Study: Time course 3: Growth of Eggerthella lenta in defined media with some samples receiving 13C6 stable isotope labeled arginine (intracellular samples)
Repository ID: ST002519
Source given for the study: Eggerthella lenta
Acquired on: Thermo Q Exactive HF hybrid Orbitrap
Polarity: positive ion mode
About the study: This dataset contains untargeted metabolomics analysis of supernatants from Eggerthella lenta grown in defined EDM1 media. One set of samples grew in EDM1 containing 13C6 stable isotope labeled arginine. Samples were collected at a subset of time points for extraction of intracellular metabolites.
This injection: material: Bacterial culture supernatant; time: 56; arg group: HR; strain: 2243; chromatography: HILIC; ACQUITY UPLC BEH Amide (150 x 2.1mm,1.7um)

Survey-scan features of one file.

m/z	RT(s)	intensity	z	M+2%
222.146	500	2.3e5	-	-
214.130	500	7.5e4	-	-
251.182	500	5.4e4	-	-
214.211	500	4.7e4	-	-
214.312	500	4.1e4	-	-
163.098	500	5.8e5	-	-
202.107	500	5.6e5	-	-
181.122	500	1.7e5	-	-
74.079	500	1.4e5	-	-
157.097	500	1.0e5	-	-
381.224	500	8.5e4	-	-
75.100	501	3.6e5	-	-
224.089	501	1.9e5	-	-
74.079	501	1.1e5	-	-
302.032	501	5.9e4	-	-
150.113	501	4.8e4	-	-
247.129	502	1.5e5	-	-
74.060	502	1.5e5	-	-
223.988	502	8.5e4	-	-
213.967	502	4.4e4	-	-
365.106	502	1.6e5	-	-
88.076	503	1.8e5	-	-
277.911	503	5.0e4	-	-
209.946	503	4.1e4	-	-
120.104	503	3.0e5	-	-
231.111	503	1.4e5	-	-
158.024	503	1.0e5	-	-
136.022	503	6.6e4	-	-
186.981	503	6.2e4	-	-
199.975	503	5.3e4	-	-
192.102	504	5.5e4	-	-
143.959	504	5.1e4	-	-
95.049	505	2.5e5	-	-
239.145	505	2.4e5	-	-
196.219	505	5.5e4	-	-
241.228	505	4.2e4	-	-
320.117	505	5.2e5	1	-
341.096	505	3.3e5	-	-
342.099	505	2.5e5	1	-
363.078	505	5.9e4	-	-
364.081	505	5.3e4	-	-
196.178	506	1.5e5	-	-
214.977	506	8.1e4	-	-
198.195	506	5.3e4	-	-
95.049	508	2.4e5	-	-
159.027	508	4.6e4	-	-
164.930	508	4.4e4	-	-
216.081	509	9.6e4	-	-
214.112	509	2.9e5	-	-
92.037	509	2.0e5	-	-
304.894	509	5.3e4	-	-
188.035	509	5.3e4	-	-
200.074	509	4.9e4	-	-
139.988	509	4.9e4	-	-
214.070	510	4.0e5	1	-
75.100	510	3.2e5	-	-
166.053	510	2.5e5	-	-
88.076	510	1.7e5	-	-
139.963	510	4.5e4	-	-
113.964	510	9.4e4	-	-
74.099	510	7.8e4	-	-
90.977	510	7.2e4	-	-
105.045	511	1.8e5	-	-
494.813	511	7.2e4	-	-
190.123	511	4.2e4	-	-
224.145	512	4.9e5	-	-
218.125	512	4.2e5	-	-
75.100	512	3.5e5	-	-
84.044	512	3.2e5	-	-
214.029	512	2.5e5	-	-
219.129	512	1.7e5	-	-
197.168	512	9.9e4	-	-
242.023	512	8.7e4	-	-
149.083	512	7.4e4	-	-
119.086	512	7.1e4	-	-
214.147	512	3.4e5	-	-
191.041	512	2.3e5	-	-
198.177	512	2.3e5	-	-
100.112	512	1.7e5	-	-
97.969	512	1.3e5	-	-
196.156	512	8.3e4	-	-
268.983	512	8.1e4	-	-
192.044	512	7.9e4	-	-
140.996	512	6.8e4	-	-
213.868	512	4.7e4	-	-
60.045	513	3.2e5	-	-
214.972	513	1.6e5	-	-
84.044	514	3.4e5	-	-
219.048	514	5.0e4	-	-
131.053	515	7.3e5	-	-
169.059	515	5.5e5	-	-
258.110	515	2.8e5	-	-
170.062	515	2.2e5	-	-
205.975	515	1.7e5	-	-
268.141	515	1.3e5	-	-
251.175	515	1.3e5	-	-
101.071	515	7.3e4	-	-
196.120	515	7.0e4	-	-
196.152	515	6.2e4	-	-
218.091	515	5.5e4	-	-
185.033	515	4.9e4	-	-
78.042	515	4.8e4	-	-
214.204	515	4.1e4	-	-
265.012	516	4.9e5	-	-
176.103	516	4.4e5	-	-
180.125	516	3.7e5	-	-
286.994	516	3.1e5	-	-
346.010	516	2.1e5	-	-
122.081	516	1.7e5	-	-
156.077	516	1.4e5	-	-
142.948	516	1.0e5	-	-
214.046	516	9.5e4	-	-
414.019	516	9.1e4	-	-
369.047	516	8.5e4	-	-
372.055	516	8.1e4	-	-
392.037	516	7.9e4	-	-
214.136	516	7.1e4	-	-
391.029	516	6.6e4	-	-
550.998	516	5.7e4	-	-
235.002	516	5.7e4	-	-
394.037	516	5.2e4	-	-
473.035	516	5.1e4	-	-
95.049	516	2.5e5	-	-
70.065	516	2.5e5	-	-
133.097	516	1.9e5	-	-
159.077	516	1.7e5	-	-
198.085	516	1.6e5	-	-
264.005	516	1.1e5	-	-
190.119	516	1.0e5	-	-
370.055	516	1.0e5	-	-
451.053	516	9.2e4	-	-
279.928	516	9.1e4	-	-
384.036	516	7.5e4	-	-
139.050	516	5.5e4	-	-
195.123	516	4.5e4	-	-
283.189	517	4.7e5	-	-
284.193	517	3.6e5	-	-
88.076	517	2.0e5	-	-
239.180	517	1.2e5	-	-
279.176	517	7.2e4	-	-
251.182	517	5.6e4	-	-
121.065	517	5.3e4	-	-
250.178	517	5.2e4	-	-
228.232	517	5.2e4	-	-
240.183	517	5.0e4	-	-
364.937	517	5.0e4	-	-
198.124	517	4.5e4	-	-
268.206	518	4.9e5	-	-
150.014	518	4.3e5	-	-
196.180	518	1.8e5	-	-
214.143	518	1.4e5	-	-
215.105	518	1.3e5	-	-
215.103	518	1.1e5	-	-
200.996	518	8.3e4	-	-
231.130	518	7.2e4	-	-
191.122	518	6.9e4	-	-
277.038	518	6.1e4	-	-
198.195	518	6.0e4	-	-
260.151	518	4.8e4	-	-
371.316	518	4.5e4	-	-
77.039	518	6.8e5	1	-
196.187	518	6.8e4	-	-
267.203	518	5.4e4	-	-
217.928	518	4.5e4	-	-
158.035	519	4.6e4	-	-
227.957	519	1.4e5	-	-
197.167	519	7.9e4	-	-
118.067	519	6.4e4	-	-
158.019	520	5.3e4	-	-
157.084	520	4.6e4	-	-
74.060	521	1.4e5	-	-
214.029	521	2.2e5	-	-
260.187	521	2.1e5	-	-
200.086	521	7.1e4	-	-
199.083	521	4.3e4	-	-
175.119	522	4.4e5	-	-
85.048	522	3.9e5	-	-
192.024	522	3.0e5	-	-
240.176	522	2.4e5	-	-
147.077	522	2.1e5	-	-
180.124	522	2.0e5	-	-
193.028	522	1.6e5	-	-
114.066	522	1.5e5	-	-
243.006	522	1.1e5	-	-
156.077	522	9.3e4	-	-
77.037	522	8.7e4	-	-
214.057	522	7.8e4	-	-
217.098	522	6.9e4	-	-
361.060	522	5.3e4	-	-
362.063	522	4.9e4	-	-
159.027	522	4.6e4	-	-
349.033	523	3.4e5	-	-
350.037	523	2.8e5	-	-
153.077	523	2.7e5	-	-
150.065	523	2.1e5	-	-
371.015	523	2.1e5	-	-
214.150	523	2.0e5	-	-
372.018	523	1.6e5	-	-
85.029	523	8.6e4	-	-
352.037	523	5.3e4	-	-
